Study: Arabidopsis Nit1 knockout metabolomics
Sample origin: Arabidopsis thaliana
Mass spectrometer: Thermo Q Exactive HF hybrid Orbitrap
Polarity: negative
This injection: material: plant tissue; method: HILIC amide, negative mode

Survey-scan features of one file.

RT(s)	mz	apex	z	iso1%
77	165.022	4.2e5	-	-
77	198.040	4.0e5	-	-
77	71.012	3.8e5	-	-
77	321.062	3.7e5	-	-
77	224.803	3.6e5	-	-
77	310.164	3.4e5	-	-
77	60.545	3.1e5	-	-
77	101.933	2.8e5	-	-
77	333.851	2.4e5	-	-
78	100.932	1.9e6	-	-
78	791.497	1.7e6	1	51
78	221.045	1.1e6	1	14
78	177.999	6.0e5	-	-
78	781.468	3.5e5	-	-
78	124.039	3.0e5	-	-
78	275.041	2.5e5	-	-
78	229.035	7.5e5	-	-
78	282.066	6.2e5	-	-
78	185.008	5.7e5	1	14
78	265.012	4.3e5	-	-
78	115.002	2.9e5	-	-
78	292.031	2.6e5	-	-
78	279.124	2.6e5	-	-
78	180.015	9.0e5	-	-
78	154.998	6.3e5	-	-
78	187.860	2.7e5	-	-
78	287.150	2.6e5	-	-
79	224.953	1.6e6	-	-
79	93.033	7.7e5	-	-
79	209.989	7.2e5	-	-
79	277.075	6.9e5	1	13
79	236.096	5.7e5	-	-
79	252.900	5.3e5	-	-
79	157.050	4.8e5	-	-
79	255.822	3.1e5	-	-
79	257.819	2.8e5	-	-
79	201.113	7.0e5	-	-
79	132.867	4.0e5	-	-
79	242.976	3.8e5	-	-
79	165.999	3.5e5	-	-
79	131.070	2.7e5	-	-
79	181.013	2.6e5	-	-
79	264.137	2.6e5	-	-
79	152.034	2.5e5	-	-
80	126.952	2.0e6	-	-
80	444.079	1.8e6	1	21
80	225.113	1.7e6	1	12
80	508.995	5.3e5	-	-
80	417.060	3.9e6	1	19
80	381.083	2.9e6	1	18
80	427.088	2.4e6	1	20
80	495.076	9.4e5	1	23
80	193.014	4.8e5	-	-
80	198.113	3.6e5	-	-
80	281.067	2.6e5	-	-
81	448.086	3.1e6	-	-
81	243.054	9.1e5	-	-
81	462.006	7.2e5	-	-
81	198.055	7.1e5	1	20
81	289.020	5.5e5	-	-
81	234.077	5.5e5	-	-
81	216.066	5.2e5	-	-
81	303.075	3.6e5	-	-
81	236.971	3.3e5	-	-
81	199.097	2.6e5	-	-
81	320.078	2.5e5	-	-
81	126.018	2.5e5	-	-
81	214.144	2.2e6	-	-
81	138.055	2.2e6	-	-
81	319.086	9.6e5	-	-
81	182.045	5.9e5	-	-
81	190.054	5.0e5	-	-
81	305.107	4.6e5	-	-
81	155.034	4.1e5	-	-
81	469.365	4.0e5	-	-
81	125.034	3.7e5	-	-
81	241.108	3.7e5	-	-
81	181.991	2.5e5	-	-
82	285.019	3.7e6	-	-
82	279.091	2.6e6	1	10
82	84.950	2.3e6	-	-
82	178.017	2.1e6	-	-
82	177.040	2.0e6	-	-
82	173.081	8.6e5	-	-
82	159.065	6.9e5	-	-
82	115.075	6.8e5	-	-
82	295.122	6.0e5	-	-
82	166.050	6.0e5	-	-
82	152.995	5.4e5	-	-
82	227.129	3.6e5	-	-
82	265.999	3.5e5	-	-
82	96.959	3.5e5	-	-
82	125.023	3.4e5	-	-
82	215.092	2.6e5	-	-
82	283.982	3.9e6	-	-
82	117.018	3.2e6	-	-
82	207.012	2.8e6	-	-
82	99.008	2.3e6	-	-
82	187.024	2.2e6	-	-
82	433.057	1.8e6	-	-
82	314.013	1.6e6	-	-
82	72.992	1.5e6	-	-
82	313.057	1.2e6	-	-
82	240.019	1.0e6	-	-
82	145.013	9.6e5	-	-
82	281.106	8.8e5	-	-
82	111.008	8.1e5	-	-
82	153.066	7.0e5	-	-
82	253.047	5.8e5	-	-
82	154.998	5.7e5	-	-
82	112.987	5.0e5	-	-
82	71.013	4.6e5	-	-
82	156.029	3.9e5	-	-
82	84.008	3.6e5	-	-
82	261.980	3.5e5	-	-
82	85.028	3.0e5	-	-
82	309.965	3.0e5	-	-
82	251.060	3.0e5	-	-
83	389.125	2.9e6	1	22
83	429.104	2.5e6	-	-
83	263.089	2.2e6	-	-
83	288.999	1.8e6	-	-
83	210.008	1.7e6	-	-
83	419.075	1.5e6	-	-
83	383.099	1.5e6	-	-
83	419.135	1.3e6	1	27
83	446.094	1.2e6	-	-
83	388.044	1.2e6	-	-
83	297.138	9.7e5	-	-
83	157.013	8.8e5	-	-
83	142.998	6.9e5	-	-
83	373.020	6.7e5	-	-
83	281.140	4.5e5	-	-
83	256.046	3.3e5	-	-
83	286.072	2.6e5	-	-
83	207.051	2.0e6	-	-
83	95.024	9.2e5	-	-
83	172.097	6.5e5	-	-
83	299.041	5.5e5	-	-
83	143.034	5.1e5	-	-
83	251.041	3.4e5	-	-
83	245.030	2.5e6	1	9
83	274.984	1.8e6	-	-
83	308.026	1.0e6	1	12
83	257.067	8.9e5	-	-
83	197.807	7.1e5	-	-
83	160.841	6.8e5	-	-
83	162.838	6.1e5	-	-
83	187.860	6.1e5	-	-
83	144.029	5.4e5	-	-
83	195.810	5.3e5	-	-
83	197.022	4.9e5	-	-
83	445.114	4.6e5	-	-
83	189.857	4.2e5	-	-
83	190.928	4.2e5	-	-
83	146.938	3.9e5	-	-
83	179.045	3.8e5	-	-
83	204.051	3.8e5	-	-
83	100.987	3.2e5	-	-
83	294.047	3.0e5	-	-
83	276.979	2.5e5	-	-
84	308.062	1.4e6	-	-
84	281.043	1.1e6	1	10
84	132.867	9.7e5	-	-
84	190.062	2.9e5	-	-
84	185.045	2.5e5	-	-
84	654.169	6.3e5	1	27
85	161.045	5.8e5	-	-
85	65.686	4.3e5	-	-
86	254.982	3.3e6	1	7
86	101.023	2.1e6	1	5
86	111.008	1.3e6	1	5
86	320.062	1.1e6	-	-
86	231.931	9.5e5	-	-
86	743.488	8.5e5	1	46
86	73.028	8.2e5	-	-
86	418.099	7.7e5	1	18
86	281.007	7.0e5	1	8
86	391.080	5.8e5	1	19
86	415.049	5.4e5	1	15
86	745.503	4.5e5	1	38
86	742.476	4.2e5	-	-
86	295.082	4.0e5	1	17
86	401.109	3.7e5	1	18
86	295.040	3.1e5	1	17
86	87.007	2.9e5	-	-
86	226.996	2.8e5	-	-
86	117.054	2.6e5	-	-
86	164.995	2.6e5	-	-
86	187.941	2.5e5	-	-
86	355.104	2.4e5	1	21
86	293.044	1.0e6	-	-
86	352.053	6.3e5	1	13
87	98.024	1.2e6	1	4
87	165.022	6.6e5	1	5
87	231.014	3.1e5	1	12
88	61.987	3.5e6	-	-
88	388.030	4.0e5	1	14
88	157.050	3.6e5	1	9
88	236.005	3.2e5	-	-
